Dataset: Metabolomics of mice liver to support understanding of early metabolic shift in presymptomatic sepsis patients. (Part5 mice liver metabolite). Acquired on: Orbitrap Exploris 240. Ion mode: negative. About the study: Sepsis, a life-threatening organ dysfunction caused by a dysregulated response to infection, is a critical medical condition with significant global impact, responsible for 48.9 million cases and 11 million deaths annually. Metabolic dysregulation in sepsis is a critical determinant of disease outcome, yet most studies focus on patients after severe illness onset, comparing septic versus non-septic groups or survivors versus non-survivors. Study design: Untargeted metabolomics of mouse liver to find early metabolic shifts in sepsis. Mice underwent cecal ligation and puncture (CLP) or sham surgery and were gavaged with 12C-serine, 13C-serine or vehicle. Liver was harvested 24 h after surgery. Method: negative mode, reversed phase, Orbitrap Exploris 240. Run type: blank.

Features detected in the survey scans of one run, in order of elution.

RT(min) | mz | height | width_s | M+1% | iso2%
10.26 | 284.878 | 3.2e4 | 8 | - | -
10.26 | 306.924 | 2.4e4 | 5 | - | -
10.27 | 102.934 | 7.7e4 | 9 | - | -
10.27 | 294.954 | 5.8e4 | 53 | - | -
10.27 | 582.881 | 4.1e4 | 15 | - | -
10.27 | 463.890 | 3.7e4 | 36 | - | -
10.27 | 86.947 | 3.6e4 | 18 | - | -
10.27 | 131.935 | 3.4e4 | 7 | - | -
10.27 | 147.935 | 3.0e4 | 7 | - | -
10.27 | 129.933 | 2.7e4 | 9 | - | -
10.28 | 219.950 | 9.0e4 | 9 | - | -
10.28 | 478.777 | 5.6e4 | 89 | - | -
10.28 | 299.259 | 3.6e4 | 12 | - | -
10.28 | 262.858 | 3.2e4 | 16 | - | -
10.28 | 256.921 | 2.9e4 | 12 | - | -
10.28 | 261.881 | 2.8e4 | 12 | - | -
10.28 | 566.772 | 2.7e4 | 5 | - | -
10.29 | 610.810 | 5.6e4 | 15 | - | -
10.29 | 597.789 | 3.9e4 | 15 | - | -
10.29 | 260.902 | 3.1e4 | 5 | - | -
10.29 | 414.851 | 3.1e4 | 28 | - | -
10.31 | 218.868 | 3.4e4 | 14 | - | -
10.31 | 434.153 | 3.4e4 | 5 | - | -
10.31 | 616.768 | 3.3e4 | 6 | - | -
10.31 | 426.104 | 3.1e4 | 16 | - | -
10.32 | 219.950 | 1.0e5 | 11 | - | -
10.32 | 754.740 | 4.0e4 | 16 | - | -
10.32 | 186.114 | 3.9e4 | 15 | - | -
10.32 | 678.796 | 2.9e4 | 10 | - | -
10.32 | 588.819 | 2.4e4 | 6 | - | -
10.32 | 535.806 | 2.4e4 | 7 | - | -
10.33 | 464.803 | 3.9e4 | 26 | - | -
10.33 | 172.894 | 3.5e4 | 6 | - | -
10.33 | 539.826 | 3.2e4 | 7 | - | -
10.34 | 228.897 | 4.0e4 | 35 | - | -
10.34 | 527.808 | 3.9e4 | 43 | - | -
10.34 | 404.954 | 3.1e4 | 8 | - | -
10.34 | 466.795 | 2.9e4 | 9 | - | -
10.34 | 722.791 | 2.6e4 | 6 | - | -
10.34 | 319.890 | 2.3e4 | 4 | - | -
10.35 | 206.855 | 4.1e4 | 20 | - | -
10.35 | 204.974 | 3.5e4 | 7 | - | -
10.35 | 454.135 | 2.9e4 | 6 | - | -
10.35 | 146.942 | 2.6e4 | 7 | - | -
10.35 | 276.896 | 2.5e4 | 7 | - | -
10.36 | 541.824 | 3.4e4 | 7 | - | -
10.36 | 343.893 | 3.2e4 | 15 | - | -
10.36 | 102.957 | 3.1e4 | 9 | - | -
10.36 | 522.776 | 3.1e4 | 23 | - | -
10.36 | 417.849 | 3.0e4 | 9 | - | -
10.37 | 327.906 | 3.8e4 | 14 | - | -
10.37 | 100.953 | 3.1e4 | 17 | - | -
10.37 | 450.843 | 2.7e4 | 6 | - | -
10.37 | 117.000 | 2.4e4 | 7 | - | -
10.38 | 520.910 | 3.5e4 | 12 | - | -
10.38 | 147.942 | 3.1e4 | 11 | - | -
10.38 | 418.846 | 2.9e4 | 9 | - | -
10.38 | 187.873 | 2.8e4 | 4 | - | -
10.38 | 244.884 | 2.8e4 | 10 | - | -
10.39 | 738.767 | 5.1e4 | 152 | - | -
10.39 | 101.981 | 3.7e4 | 11 | - | -
10.39 | 325.907 | 3.4e4 | 7 | - | -
10.39 | 190.924 | 2.8e4 | 9 | - | -
10.40 | 324.908 | 3.5e4 | 16 | - | -
10.40 | 561.865 | 3.2e4 | 11 | - | -
10.40 | 159.887 | 2.7e4 | 8 | - | -
10.41 | 181.908 | 3.7e4 | 31 | - | -
10.41 | 644.850 | 3.5e4 | 9 | - | -
10.41 | 617.767 | 3.3e4 | 25 | - | -
10.41 | 130.984 | 3.2e4 | 11 | - | -
10.41 | 407.879 | 2.7e4 | 15 | - | -
10.41 | 538.826 | 2.3e4 | 6 | - | -
10.41 | 156.895 | 2.3e4 | 4 | - | -
10.43 | 462.878 | 7.8e4 | 34 | - | -
10.43 | 312.837 | 4.9e4 | 11 | - | -
10.43 | 225.799 | 4.4e4 | 5 | - | -
10.43 | 669.749 | 3.2e4 | 7 | - | -
10.43 | 131.935 | 3.1e4 | 7 | - | -
10.43 | 128.871 | 2.7e4 | 3 | - | -
10.44 | 212.921 | 4.8e4 | 15 | - | -
10.44 | 131.944 | 3.8e4 | 51 | - | -
10.44 | 284.878 | 3.5e4 | 10 | - | -
10.44 | 397.138 | 3.4e4 | 10 | - | -
10.44 | 187.098 | 3.3e4 | 14 | - | -
10.44 | 136.892 | 3.2e4 | 6 | - | -
10.44 | 260.902 | 2.8e4 | 10 | - | -
10.44 | 143.914 | 2.6e4 | 4 | - | -
10.44 | 432.182 | 2.3e4 | 6 | - | -
10.45 | 476.830 | 5.8e4 | 103 | - | -
10.45 | 518.831 | 4.1e4 | 25 | - | -
10.45 | 464.164 | 3.8e4 | 51 | - | -
10.45 | 308.864 | 3.6e4 | 7 | - | -
10.45 | 367.877 | 3.3e4 | 7 | - | -
10.45 | 678.796 | 3.2e4 | 15 | - | -
10.45 | 134.988 | 2.4e4 | 7 | - | -
10.46 | 102.934 | 7.1e4 | 11 | - | -
10.46 | 384.874 | 4.2e4 | 18 | - | -
10.46 | 556.720 | 3.0e4 | 15 | - | -
10.47 | 305.870 | 4.4e4 | 91 | - | -
10.47 | 327.831 | 4.4e4 | 37 | - | -
10.47 | 190.924 | 2.9e4 | 5 | - | -
10.47 | 184.890 | 2.8e4 | 9 | - | -
10.47 | 195.855 | 2.8e4 | 5 | - | -
10.47 | 321.872 | 2.6e4 | 12 | - | -
10.48 | 250.884 | 4.7e4 | 19 | - | -
10.48 | 147.935 | 3.5e4 | 14 | - | -
10.48 | 319.890 | 3.4e4 | 8 | - | -
10.48 | 657.716 | 3.1e4 | 10 | - | -
10.48 | 173.876 | 3.1e4 | 10 | - | -
10.48 | 236.880 | 2.5e4 | 7 | - | -
10.49 | 218.952 | 4.4e4 | 20 | - | -
10.49 | 672.780 | 4.0e4 | 66 | - | -
10.49 | 398.887 | 3.9e4 | 9 | - | -
10.49 | 348.839 | 3.9e4 | 4 | - | -
10.49 | 270.971 | 3.8e4 | 78 | - | -
10.49 | 324.835 | 2.8e4 | 6 | - | -
10.50 | 256.868 | 4.8e4 | 82 | - | -
10.50 | 302.874 | 3.5e4 | 24 | - | -
10.50 | 644.851 | 2.7e4 | 6 | - | -
10.50 | 500.785 | 2.6e4 | 9 | - | -
10.50 | 214.926 | 2.6e4 | 4 | - | -
10.50 | 342.825 | 2.4e4 | 10 | - | -
10.51 | 206.855 | 4.3e4 | 11 | - | -
10.51 | 248.922 | 3.3e4 | 15 | - | -
10.51 | 344.864 | 2.8e4 | 10 | - | -
10.51 | 128.871 | 2.7e4 | 8 | - | -
10.51 | 167.923 | 2.6e4 | 7 | - | -
10.52 | 325.906 | 3.3e4 | 24 | - | -
10.54 | 225.890 | 2.9e4 | 8 | - | -
10.54 | 154.974 | 2.9e4 | 9 | - | -
10.54 | 535.807 | 2.8e4 | 7 | - | -
10.54 | 466.795 | 2.8e4 | 6 | - | -
10.54 | 261.881 | 2.7e4 | 9 | - | -
10.54 | 234.932 | 2.3e4 | 7 | - | -
10.55 | 117.000 | 2.3e4 | 6 | - | -
10.56 | 598.854 | 3.8e4 | 38 | - | -
10.56 | 203.074 | 3.4e4 | 7 | - | -
10.56 | 251.915 | 2.8e4 | 7 | - | -
10.56 | 202.929 | 2.8e4 | 8 | - | -
10.57 | 162.934 | 4.9e4 | 53 | - | -
10.57 | 557.870 | 3.1e4 | 15 | - | -
10.57 | 790.695 | 3.0e4 | 3 | - | -
10.57 | 538.801 | 2.8e4 | 8 | - | -
10.57 | 75.009 | 2.6e4 | 7 | - | -
10.57 | 156.895 | 2.5e4 | 5 | - | -
10.58 | 187.889 | 3.4e4 | 14 | - | -
10.58 | 187.873 | 3.4e4 | 16 | - | -
10.59 | 278.890 | 3.7e4 | 43 | - | -
10.59 | 174.961 | 2.7e4 | 13 | - | -
10.59 | 189.940 | 2.7e4 | 4 | - | -
10.59 | 84.991 | 2.6e4 | 8 | - | -
10.60 | 121.905 | 1.1e5 | 3 | - | -
10.60 | 201.867 | 7.4e4 | 5 | - | -
10.60 | 171.947 | 6.3e4 | 13 | - | -
10.60 | 142.929 | 5.8e4 | 9 | - | -
10.60 | 235.827 | 5.8e4 | 4 | - | -
10.60 | 165.894 | 5.5e4 | 3 | - | -
10.60 | 397.138 | 5.3e4 | 12 | - | -
10.60 | 385.163 | 5.2e4 | 8 | - | -
10.60 | 131.944 | 5.1e4 | 12 | - | -
10.60 | 86.947 | 4.9e4 | 20 | - | -
10.60 | 120.908 | 4.4e4 | 4 | - | -
10.60 | 102.942 | 3.8e4 | 7 | - | -
10.60 | 482.811 | 2.7e4 | 32 | - | -
10.60 | 130.940 | 2.7e4 | 7 | - | -
10.60 | 328.891 | 2.6e4 | 13 | - | -
10.61 | 500.784 | 4.8e4 | 15 | - | -
10.61 | 350.858 | 3.9e4 | 7 | - | -
10.61 | 748.725 | 3.5e4 | 7 | - | -
10.61 | 398.887 | 3.3e4 | 14 | - | -
10.61 | 230.905 | 2.7e4 | 3 | - | -
10.61 | 214.880 | 2.5e4 | 11 | - | -
10.62 | 223.900 | 1.0e5 | 7 | - | -
10.62 | 157.863 | 3.5e4 | 11 | - | -
10.62 | 561.865 | 3.4e4 | 9 | - | -
10.62 | 579.812 | 3.4e4 | 13 | - | -
10.62 | 583.811 | 3.0e4 | 7 | - | -
10.62 | 184.890 | 3.0e4 | 4 | - | -
10.62 | 227.887 | 2.5e4 | 18 | - | -
10.62 | 445.832 | 2.4e4 | 7 | - | -
10.64 | 654.806 | 4.5e4 | 153 | - | -
10.64 | 522.776 | 3.2e4 | 13 | - | -
10.64 | 324.908 | 3.1e4 | 10 | - | -
10.64 | 517.779 | 3.0e4 | 12 | - | -
10.65 | 178.960 | 4.0e4 | 6 | - | -
10.65 | 464.803 | 3.7e4 | 10 | - | -
10.65 | 525.771 | 3.2e4 | 5 | - | -
10.65 | 679.704 | 3.0e4 | 5 | - | -
10.65 | 566.772 | 2.5e4 | 6 | - | -
10.65 | 114.949 | 2.5e4 | 5 | - | -
10.65 | 520.910 | 2.4e4 | 8 | - | -
10.66 | 426.103 | 3.4e4 | 9 | - | -
10.66 | 260.902 | 2.6e4 | 5 | - | -
10.66 | 591.762 | 2.4e4 | 5 | - | -
10.66 | 541.823 | 2.3e4 | 3 | - | -
10.67 | 349.867 | 5.6e4 | 23 | - | -
10.67 | 330.899 | 3.7e4 | 19 | - | -
10.67 | 203.074 | 3.4e4 | 16 | - | -
10.67 | 321.872 | 3.3e4 | 7 | - | -
10.68 | 204.897 | 3.8e4 | 5 | - | -
10.68 | 468.816 | 3.7e4 | 23 | - | -
10.68 | 349.903 | 3.7e4 | 7 | - | -
10.68 | 224.909 | 3.4e4 | 14 | - | -
10.68 | 191.946 | 3.2e4 | 13 | - | -
10.69 | 199.887 | 4.2e4 | 20 | - | -
10.69 | 535.807 | 2.7e4 | 7 | - | -
10.70 | 102.933 | 9.2e4 | 15 | - | -
10.70 | 669.749 | 4.2e4 | 10 | - | -
10.70 | 191.937 | 3.7e4 | 8 | - | -
10.70 | 355.849 | 3.5e4 | 16 | - | -
10.70 | 102.957 | 3.2e4 | 11 | - | -
10.70 | 261.881 | 3.1e4 | 8 | - | -
10.70 | 170.833 | 2.9e4 | 10 | - | -
10.70 | 119.033 | 2.4e4 | 5 | - | -
10.71 | 513.311 | 1.1e5 | 5 | - | -
10.71 | 576.863 | 5.6e4 | 100 | - | -
10.71 | 276.896 | 3.7e4 | 8 | - | -
10.71 | 594.838 | 3.0e4 | 9 | - | -
10.72 | 266.896 | 5.0e4 | 25 | - | -
10.72 | 141.936 | 3.7e4 | 11 | - | -
10.72 | 117.000 | 2.9e4 | 5 | - | -
10.72 | 187.098 | 2.5e4 | 4 | - | -
10.73 | 324.846 | 3.1e4 | 10 | - | -
10.73 | 204.974 | 2.8e4 | 8 | - | -
10.74 | 344.864 | 3.0e4 | 16 | - | -
10.74 | 251.914 | 2.8e4 | 7 | - | -
10.74 | 126.905 | 2.3e4 | 7 | - | -
10.76 | 480.811 | 4.7e4 | 165 | - | -
10.76 | 260.902 | 3.6e4 | 14 | - | -
10.77 | 262.858 | 4.1e4 | 18 | - | -
10.77 | 220.945 | 3.9e4 | 24 | - | -
10.77 | 336.879 | 2.8e4 | 7 | - | -
10.77 | 100.926 | 2.8e4 | 8 | - | -
10.78 | 321.211 | 8.4e4 | 4 | - | -
10.78 | 201.867 | 5.1e4 | 5 | - | -
10.78 | 285.853 | 5.0e4 | 127 | - | -
10.78 | 390.873 | 4.5e4 | 48 | - | -
10.78 | 86.947 | 4.2e4 | 29 | - | -
10.78 | 259.872 | 4.1e4 | 3 | - | -
10.78 | 102.942 | 3.9e4 | 7 | - | -
10.78 | 597.790 | 3.8e4 | 17 | - | -
10.78 | 667.704 | 3.7e4 | 13 | - | -
10.78 | 582.881 | 3.7e4 | 44 | - | -
10.78 | 744.784 | 3.4e4 | 20 | - | -
10.78 | 99.962 | 3.4e4 | 5 | - | -
10.78 | 101.981 | 3.4e4 | 22 | - | -
10.78 | 225.799 | 2.9e4 | 8 | - | -
10.78 | 248.922 | 2.6e4 | 5 | - | -
10.79 | 507.876 | 4.6e4 | 149 | - | -
10.79 | 181.907 | 4.2e4 | 18 | - | -
10.79 | 404.954 | 4.1e4 | 9 | - | -
10.79 | 527.808 | 4.1e4 | 22 | - | -
10.79 | 557.871 | 4.0e4 | 8 | - | -
10.79 | 228.897 | 3.7e4 | 28 | - | -
10.79 | 147.935 | 3.6e4 | 12 | - | -
10.79 | 290.890 | 3.2e4 | 5 | - | -
10.79 | 147.939 | 3.0e4 | 21 | - | -
10.79 | 209.929 | 2.8e4 | 11 | - | -
10.79 | 414.851 | 2.2e4 | 4 | - | -
10.80 | 557.337 | 5.9e4 | 4 | - | -
10.80 | 556.720 | 4.0e4 | 3 | - | -
10.80 | 218.952 | 3.6e4 | 18 | - | -
10.80 | 624.707 | 3.5e4 | 26 | - | -
10.80 | 199.894 | 2.8e4 | 17 | - | -
10.80 | 617.767 | 2.8e4 | 6 | - | -
10.80 | 116.907 | 2.7e4 | 5 | - | -
10.81 | 328.891 | 2.8e4 | 12 | - | -
10.81 | 388.890 | 2.8e4 | 3 | - | -
10.82 | 274.960 | 4.6e4 | 67 | - | -
10.82 | 790.694 | 3.8e4 | 5 | - | -
10.82 | 227.887 | 2.6e4 | 10 | - | -
10.82 | 236.880 | 2.5e4 | 5 | - | -
10.82 | 174.961 | 2.3e4 | 8 | - | -
10.83 | 146.884 | 4.2e4 | 11 | - | -
10.83 | 170.833 | 4.0e4 | 15 | - | -
10.83 | 518.831 | 3.8e4 | 10 | - | -
10.83 | 306.908 | 3.5e4 | 7 | - | -
10.84 | 598.854 | 4.2e4 | 19 | - | -
10.84 | 221.842 | 3.5e4 | 14 | - | -
10.84 | 209.919 | 3.3e4 | 5 | - | -
10.84 | 166.994 | 3.0e4 | 24 | - | -
10.84 | 236.920 | 2.9e4 | 36 | - | -
10.84 | 337.876 | 2.5e4 | 6 | - | -
10.85 | 145.941 | 7.7e4 | 158 | - | -
10.85 | 793.690 | 4.4e4 | 7 | - | -
10.85 | 526.810 | 2.3e4 | 5 | - | -
10.87 | 102.934 | 8.0e4 | 13 | - | -
10.87 | 350.858 | 5.8e4 | 22 | - | -
10.87 | 309.857 | 5.0e4 | 119 | - | -
10.87 | 165.894 | 3.7e4 | 23 | - | -
10.87 | 367.877 | 3.4e4 | 11 | - | -
10.87 | 488.778 | 2.6e4 | 6 | - | -
10.88 | 327.831 | 4.5e4 | 49 | - | -
10.88 | 178.961 | 4.4e4 | 15 | - | -
10.88 | 156.895 | 3.6e4 | 5 | - | -
10.88 | 184.890 | 3.1e4 | 6 | - | -
10.88 | 173.876 | 2.9e4 | 4 | - | -
10.88 | 193.997 | 2.8e4 | 5 | - | -
10.88 | 100.953 | 2.6e4 | 13 | - | -
10.89 | 525.771 | 3.7e4 | 11 | - | -
10.89 | 276.896 | 2.5e4 | 5 | - | -
10.90 | 178.904 | 3.5e4 | 14 | - | -
10.90 | 186.114 | 3.2e4 | 9 | - | -
10.90 | 455.786 | 3.1e4 | 6 | - | -
10.90 | 318.798 | 3.0e4 | 12 | - | -
10.90 | 722.793 | 2.5e4 | 6 | - | -
10.90 | 466.796 | 2.3e4 | 3 | - | -
10.91 | 246.908 | 3.5e4 | 13 | - | -
10.91 | 308.864 | 3.5e4 | 10 | - | -
10.91 | 260.981 | 3.1e4 | 12 | - | -
10.91 | 189.940 | 3.0e4 | 8 | - | -
10.91 | 335.881 | 2.6e4 | 5 | - | -
10.91 | 657.718 | 2.4e4 | 3 | - | -
10.92 | 550.799 | 5.1e4 | 38 | - | -
10.92 | 754.740 | 4.2e4 | 32 | - | -
10.92 | 365.884 | 4.2e4 | 17 | - | -
10.92 | 535.808 | 3.1e4 | 5 | - | -
10.93 | 235.827 | 7.3e4 | 4 | - | -
10.93 | 201.867 | 7.0e4 | 5 | - | -
10.93 | 199.851 | 5.9e4 | 5 | - | -
10.93 | 489.826 | 4.6e4 | 22 | - | -
10.93 | 624.755 | 4.6e4 | 110 | - | -
10.93 | 135.895 | 4.2e4 | 14 | - | -
10.93 | 251.915 | 4.1e4 | 8 | - | -
10.93 | 417.848 | 3.0e4 | 6 | - | -
10.93 | 624.803 | 2.7e4 | 5 | - | -
10.93 | 131.944 | 2.6e4 | 12 | - | -
10.93 | 234.932 | 2.3e4 | 4 | - | -
10.94 | 210.867 | 6.1e4 | 39 | - | -
10.94 | 172.894 | 6.0e4 | 5 | - | -
10.94 | 206.855 | 4.8e4 | 43 | - | -
10.94 | 159.887 | 3.2e4 | 7 | - | -
10.94 | 579.811 | 2.9e4 | 5 | - | -
10.94 | 562.777 | 2.5e4 | 5 | - | -
10.95 | 260.917 | 4.9e4 | 95 | - | -
10.95 | 617.767 | 3.5e4 | 3 | - | -
10.95 | 202.929 | 3.3e4 | 18 | - | -
10.95 | 544.819 | 3.1e4 | 10 | - | -
10.95 | 481.793 | 2.5e4 | 8 | - | -
10.95 | 464.879 | 2.4e4 | 9 | - | -
10.96 | 747.692 | 4.4e4 | 108 | - | -
10.96 | 208.977 | 3.7e4 | 32 | - | -
10.96 | 224.908 | 3.5e4 | 18 | - | -
10.96 | 414.851 | 3.3e4 | 11 | - | -
10.96 | 186.934 | 3.0e4 | 9 | - | -
10.96 | 518.831 | 2.6e4 | 6 | - | -
10.98 | 339.807 | 4.1e4 | 34 | - | -
10.98 | 541.824 | 3.8e4 | 5 | - | -
10.98 | 340.203 | 3.5e4 | 9 | - | -
10.98 | 463.890 | 3.3e4 | 14 | - | -
10.98 | 238.858 | 3.3e4 | 4 | - | -
10.98 | 407.879 | 3.1e4 | 11 | - | -
10.98 | 468.816 | 3.0e4 | 11 | - | -
10.98 | 324.908 | 2.7e4 | 5 | - | -
10.99 | 462.878 | 8.1e4 | 12 | - | -
10.99 | 349.867 | 4.2e4 | 6 | - | -
10.99 | 318.872 | 3.2e4 | 4 | - | -
10.99 | 221.842 | 2.9e4 | 6 | - | -
10.99 | 210.916 | 2.7e4 | 8 | - | -
10.99 | 722.793 | 2.7e4 | 3 | - | -
11.00 | 358.841 | 4.8e4 | 114 | - | -
11.00 | 187.889 | 3.2e4 | 4 | - | -
11.00 | 319.890 | 2.9e4 | 9 | - | -
11.00 | 220.945 | 2.8e4 | 9 | - | -
11.00 | 388.890 | 2.5e4 | 8 | - | -
11.00 | 102.957 | 2.5e4 | 9 | - | -
11.00 | 320.834 | 2.3e4 | 8 | - | -
11.01 | 130.984 | 3.2e4 | 28 | - | -
11.01 | 222.841 | 2.5e4 | 7 | - | -
11.02 | 250.884 | 3.8e4 | 22 | - | -
11.02 | 101.981 | 3.3e4 | 15 | - | -
11.02 | 385.163 | 3.0e4 | 8 | - | -
11.02 | 227.887 | 2.7e4 | 12 | - | -
11.03 | 271.228 | 4.6e4 | 4 | - | -
11.03 | 257.919 | 4.5e4 | 23 | - | -
11.03 | 348.839 | 3.0e4 | 4 | - | -
11.03 | 189.940 | 2.8e4 | 16 | - | -
11.03 | 130.940 | 2.6e4 | 20 | - | -
11.03 | 602.764 | 2.4e4 | 5 | - | -
11.03 | 259.872 | 2.3e4 | 4 | - | -
11.04 | 233.890 | 3.9e4 | 92 | - | -
11.04 | 488.778 | 3.7e4 | 4 | - | -
11.04 | 306.908 | 3.4e4 | 24 | - | -
11.04 | 155.897 | 3.4e4 | 17 | - | -
11.04 | 134.988 | 3.3e4 | 4 | - | -
11.04 | 464.803 | 3.1e4 | 13 | - | -
11.05 | 349.859 | 3.5e4 | 5 | - | -
11.05 | 327.906 | 3.1e4 | 14 | - | -
11.05 | 778.711 | 3.0e4 | 14 | - | -
11.05 | 276.896 | 2.7e4 | 7 | - | -
11.06 | 223.951 | 5.2e4 | 11 | - | -
11.06 | 262.858 | 5.0e4 | 37 | - | -
11.06 | 133.904 | 3.8e4 | 36 | - | -
11.06 | 418.846 | 3.8e4 | 45 | - | -
11.06 | 342.825 | 3.6e4 | 24 | - | -
11.06 | 187.097 | 3.1e4 | 7 | - | -
11.06 | 321.872 | 3.0e4 | 15 | - | -
11.06 | 138.899 | 2.8e4 | 5 | - | -
11.06 | 634.760 | 2.7e4 | 5 | - | -
11.06 | 588.819 | 2.6e4 | 5 | - | -
